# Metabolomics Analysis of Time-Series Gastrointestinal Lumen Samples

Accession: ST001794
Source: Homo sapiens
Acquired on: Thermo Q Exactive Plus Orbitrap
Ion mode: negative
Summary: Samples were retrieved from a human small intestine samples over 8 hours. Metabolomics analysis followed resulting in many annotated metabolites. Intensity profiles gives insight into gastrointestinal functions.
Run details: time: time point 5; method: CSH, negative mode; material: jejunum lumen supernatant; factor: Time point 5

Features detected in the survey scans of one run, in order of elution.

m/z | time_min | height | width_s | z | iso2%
172.9521 | 1.75 | 7.4e4 | 6 | - | -
173.9559 | 1.76 | 4.2e5 | 18 | - | -
202.9442 | 1.76 | 3.3e5 | 10 | - | -
234.9195 | 1.76 | 3.2e5 | 11 | - | -
368.2453 | 1.76 | 2.4e5 | 28 | - | -
405.2394 | 1.76 | 1.9e5 | 2 | - | -
220.0188 | 1.76 | 1.4e5 | 3 | - | -
445.2195 | 1.76 | 1.3e5 | 2 | - | -
209.9330 | 1.76 | 1.3e5 | 8 | - | -
370.2423 | 1.76 | 1.1e5 | 3 | - | -
297.9964 | 1.76 | 9.1e4 | 3 | - | -
212.0137 | 1.76 | 8.0e5 | 2 | - | -
554.3440 | 1.76 | 6.7e5 | 4 | 1 | -
232.9780 | 1.76 | 4.0e5 | 16 | - | -
137.0258 | 1.76 | 3.5e5 | 2 | - | -
156.9418 | 1.76 | 2.5e5 | 19 | - | -
650.3629 | 1.76 | 2.2e5 | 3 | - | -
544.3148 | 1.76 | 1.6e5 | 3 | - | -
262.0198 | 1.76 | 1.5e5 | 9 | - | -
636.3465 | 1.76 | 1.3e5 | 3 | - | -
194.9045 | 1.76 | 1.2e5 | 2 | - | -
217.0471 | 1.76 | 1.2e5 | 6 | - | -
218.0050 | 1.76 | 1.2e5 | 5 | - | -
256.2350 | 1.76 | 1.1e5 | 16 | - | -
164.0449 | 1.76 | 9.0e4 | 3 | - | -
226.0896 | 1.76 | 8.0e4 | 8 | - | -
142.0900 | 1.76 | 7.0e4 | 2 | - | -
116.9268 | 1.77 | 1.8e5 | 8 | - | -
494.3233 | 1.77 | 1.8e5 | 3 | - | -
635.5056 | 1.79 | 3.6e5 | 4 | - | -
478.1988 | 1.79 | 3.5e5 | 4 | - | -
241.2159 | 1.79 | 3.5e5 | 5 | - | -
488.2817 | 1.79 | 3.2e5 | 4 | - | -
212.0514 | 1.79 | 2.6e5 | 10 | - | -
466.2916 | 1.79 | 2.6e5 | 3 | - | -
325.2134 | 1.79 | 2.3e5 | 4 | - | -
211.2261 | 1.79 | 2.0e5 | 5 | - | -
212.1009 | 1.79 | 1.8e5 | 16 | - | -
461.2202 | 1.79 | 1.5e5 | 3 | - | -
607.4714 | 1.80 | 7.4e5 | 3 | 1 | -
629.4529 | 1.80 | 7.0e5 | 3 | 1 | -
467.2370 | 1.80 | 3.1e5 | 3 | - | -
447.2171 | 1.80 | 2.9e5 | 4 | - | -
199.1676 | 1.80 | 2.4e5 | 3 | - | -
304.2083 | 1.80 | 1.9e5 | 4 | - | -
178.9435 | 1.80 | 1.7e5 | 2 | - | -
407.2162 | 1.80 | 7.4e4 | 3 | - | -
119.0234 | 1.80 | 7.0e4 | 5 | - | -
361.1902 | 1.81 | 7.0e5 | 4 | 1 | 30
479.1921 | 1.81 | 3.1e5 | 4 | - | -
636.5080 | 1.81 | 1.8e5 | 4 | - | -
453.2211 | 1.81 | 8.8e4 | 4 | - | -
555.1734 | 1.81 | 7.3e4 | 3 | - | -
371.2186 | 1.81 | 5.5e5 | 4 | 1 | -
215.0085 | 1.81 | 1.7e5 | 9 | - | -
313.2162 | 1.82 | 3.1e5 | 4 | - | -
387.2135 | 1.82 | 2.9e5 | 4 | - | -
443.1921 | 1.82 | 7.0e4 | 2 | - | -
212.0957 | 1.83 | 1.9e5 | 14 | - | -
137.0258 | 1.85 | 2.9e5 | 5 | - | -
310.9007 | 1.85 | 1.9e5 | 5 | - | -
262.0200 | 1.85 | 1.6e5 | 4 | - | -
213.1349 | 1.85 | 1.3e5 | 9 | - | -
336.9628 | 1.85 | 9.3e4 | 3 | - | -
215.0315 | 1.85 | 9.2e4 | 5 | - | -
577.3571 | 1.86 | 4.2e5 | 3 | 1 | -
553.3128 | 1.86 | 3.6e5 | 3 | 1 | 28
288.9076 | 1.86 | 2.2e5 | 4 | - | -
414.8858 | 1.86 | 1.2e5 | 4 | - | -
358.9444 | 1.86 | 9.8e4 | 3 | - | -
286.9107 | 1.87 | 5.0e5 | 5 | - | -
314.9266 | 1.87 | 2.8e5 | 5 | - | -
374.8930 | 1.87 | 1.5e5 | 5 | - | -
209.9330 | 1.87 | 1.2e5 | 4 | - | -
299.0048 | 1.87 | 1.1e5 | 3 | - | -
141.9808 | 1.87 | 8.8e4 | 5 | - | -
223.0189 | 1.88 | 1.0e5 | 3 | - | -
281.2475 | 1.88 | 9.9e4 | 3 | - | -
336.9085 | 1.88 | 9.1e4 | 3 | - | -
332.2691 | 1.88 | 9.0e4 | 5 | - | -
287.9102 | 1.88 | 8.1e4 | 4 | - | -
194.9047 | 1.88 | 7.8e4 | 4 | - | -
215.0031 | 1.88 | 2.4e5 | 7 | - | -
116.9707 | 1.88 | 1.9e5 | 4 | - | -
353.0863 | 1.88 | 1.2e5 | 5 | - | -
213.0176 | 1.88 | 8.5e4 | 3 | - | -
298.1286 | 1.88 | 8.4e4 | 4 | - | -
352.9274 | 1.88 | 7.9e4 | 4 | - | -
292.8901 | 1.89 | 2.5e5 | 5 | - | -
246.9800 | 1.89 | 1.5e5 | 5 | - | -
445.2192 | 1.89 | 1.1e5 | 3 | - | -
197.0471 | 1.89 | 9.2e4 | 4 | - | -
240.8695 | 1.90 | 1.1e5 | 3 | - | -
156.9957 | 1.91 | 2.4e5 | 3 | - | -
283.2629 | 1.91 | 1.6e5 | 5 | - | -
212.9260 | 1.91 | 3.0e5 | 2 | - | -
280.5213 | 1.92 | 6.4e5 | 2 | - | -
211.2253 | 1.92 | 3.2e5 | 3 | - | -
315.2082 | 1.93 | 5.0e5 | 4 | - | -
135.0342 | 1.93 | 3.5e5 | 3 | - | -
437.2202 | 1.93 | 4.2e5 | 3 | - | -
325.2371 | 1.94 | 7.5e5 | 3 | - | -
443.2372 | 1.94 | 7.4e5 | 4 | - | -
663.4562 | 1.94 | 7.3e5 | 3 | 1 | -
464.2816 | 1.94 | 6.3e5 | 3 | - | -
455.1923 | 1.94 | 5.2e5 | 2 | - | -
343.2443 | 1.94 | 4.6e5 | 2 | - | -
454.1984 | 1.94 | 3.9e5 | 5 | - | -
363.2141 | 1.94 | 3.8e5 | 4 | - | -
345.2398 | 1.94 | 3.4e5 | 3 | - | -
304.2129 | 1.95 | 2.0e5 | 4 | - | -
429.2218 | 1.95 | 1.6e5 | 5 | - | -
423.2177 | 1.95 | 1.4e5 | 5 | - | -
339.1873 | 1.96 | 2.2e5 | 5 | - | -
279.1505 | 1.97 | 4.7e5 | 1 | - | -
171.1375 | 1.98 | 1.4e5 | 10 | - | -
201.0240 | 1.98 | 9.8e4 | 2 | - | -
461.2892 | 1.99 | 4.1e5 | 3 | 1 | -
277.2160 | 1.99 | 1.2e5 | 5 | - | -
474.8517 | 1.99 | 9.7e4 | 10 | - | -
137.0258 | 2.00 | 3.3e5 | 5 | - | -
212.0989 | 2.00 | 1.8e5 | 3 | - | -
146.0231 | 2.00 | 8.0e4 | 19 | - | -
437.2446 | 2.00 | 2.6e5 | 3 | - | -
411.2500 | 2.00 | 1.2e5 | 3 | - | -
353.0865 | 2.00 | 1.1e5 | 5 | - | -
226.9950 | 2.00 | 9.6e4 | 6 | - | -
212.1263 | 2.01 | 5.3e5 | 3 | - | -
292.8902 | 2.01 | 2.7e5 | 13 | - | -
310.9008 | 2.01 | 2.4e5 | 12 | - | -
577.3568 | 2.01 | 1.6e5 | 3 | - | -
553.3125 | 2.01 | 1.5e5 | 4 | - | -
582.3750 | 2.01 | 1.4e5 | 1 | - | -
215.0315 | 2.01 | 9.1e4 | 6 | - | -
116.0237 | 2.01 | 8.9e4 | 4 | - | -
240.8692 | 2.01 | 8.7e4 | 6 | - | -
292.9447 | 2.02 | 1.7e5 | 13 | - | -
414.8858 | 2.02 | 1.7e5 | 10 | - | -
133.0125 | 2.02 | 1.5e5 | 4 | - | -
144.9729 | 2.02 | 1.4e5 | 6 | - | -
214.0647 | 2.02 | 1.1e5 | 3 | - | -
118.9678 | 2.02 | 9.8e4 | 4 | - | -
194.9046 | 2.02 | 9.3e4 | 6 | - | -
140.9816 | 2.02 | 9.2e4 | 3 | - | -
336.8974 | 2.02 | 7.7e4 | 4 | - | -
116.9268 | 2.03 | 1.7e5 | 14 | - | -
236.9702 | 2.03 | 1.1e5 | 9 | - | -
288.9076 | 2.03 | 2.4e5 | 6 | - | -
262.0199 | 2.03 | 1.8e5 | 6 | - | -
396.9291 | 2.03 | 1.5e5 | 11 | - | -
239.0585 | 2.04 | 9.7e4 | 3 | - | -
287.9102 | 2.04 | 9.3e4 | 4 | - | -
114.9346 | 2.05 | 1.4e5 | 8 | - | -
141.9808 | 2.05 | 1.0e5 | 3 | - | -
212.1060 | 2.05 | 9.3e4 | 3 | - | -
201.9480 | 2.05 | 8.4e4 | 3 | - | -
215.0807 | 2.05 | 8.3e4 | 3 | - | -
242.9842 | 2.05 | 8.1e4 | 4 | - | -
396.8750 | 2.05 | 7.8e4 | 8 | - | -
213.0212 | 2.05 | 1.2e5 | 10 | - | -
213.1362 | 2.05 | 1.1e5 | 3 | - | -
370.8670 | 2.05 | 1.0e5 | 1 | - | -
211.2258 | 2.06 | 2.3e5 | 3 | - | -
212.0514 | 2.06 | 2.1e5 | 18 | - | -
299.0049 | 2.06 | 1.3e5 | 5 | - | -
418.9114 | 2.06 | 1.2e5 | 6 | - | -
314.9265 | 2.07 | 3.1e5 | 13 | - | -
135.0341 | 2.07 | 2.1e5 | 3 | - | -
202.9859 | 2.07 | 1.7e5 | 3 | - | -
434.8599 | 2.07 | 9.6e4 | 6 | - | -
246.9800 | 2.08 | 1.5e5 | 12 | - | -
336.9628 | 2.08 | 1.1e5 | 7 | - | -
378.2748 | 2.08 | 9.5e4 | 4 | - | -
212.0548 | 2.08 | 4.2e5 | 13 | - | -
139.0053 | 2.08 | 3.8e5 | 3 | - | -
419.2772 | 2.08 | 1.6e5 | 2 | - | -
336.9086 | 2.09 | 1.3e5 | 7 | - | -
396.2743 | 2.10 | 1.9e5 | 3 | - | -
316.9223 | 2.10 | 1.0e5 | 4 | - | -
137.0258 | 2.10 | 3.5e5 | 9 | - | -
123.9004 | 2.11 | 1.4e5 | 2 | - | -
393.2937 | 2.11 | 1.3e5 | 3 | - | -
223.0188 | 2.11 | 1.2e5 | 11 | - | -
214.0643 | 2.11 | 1.0e5 | 3 | - | -
437.2891 | 2.12 | 8.2e5 | 3 | 1 | -
301.2160 | 2.12 | 6.3e5 | 6 | 1 | -
116.9708 | 2.12 | 2.0e5 | 12 | - | -
358.9448 | 2.12 | 1.6e5 | 2 | - | -
328.9829 | 2.12 | 9.5e4 | 9 | - | -
423.2736 | 2.12 | 9.4e4 | 3 | - | -
374.8931 | 2.13 | 1.9e5 | 11 | - | -
215.0809 | 2.13 | 9.9e4 | 4 | - | -
286.9107 | 2.13 | 4.8e5 | 4 | - | -
215.0315 | 2.13 | 7.1e4 | 11 | - | -
212.1336 | 2.14 | 7.1e5 | 3 | - | -
143.1061 | 2.14 | 1.9e5 | 15 | - | -
352.9278 | 2.14 | 9.0e4 | 5 | - | -
287.9102 | 2.14 | 8.4e4 | 3 | - | -
142.0032 | 2.14 | 8.0e4 | 10 | - | -
300.9105 | 2.14 | 7.1e4 | 2 | - | -
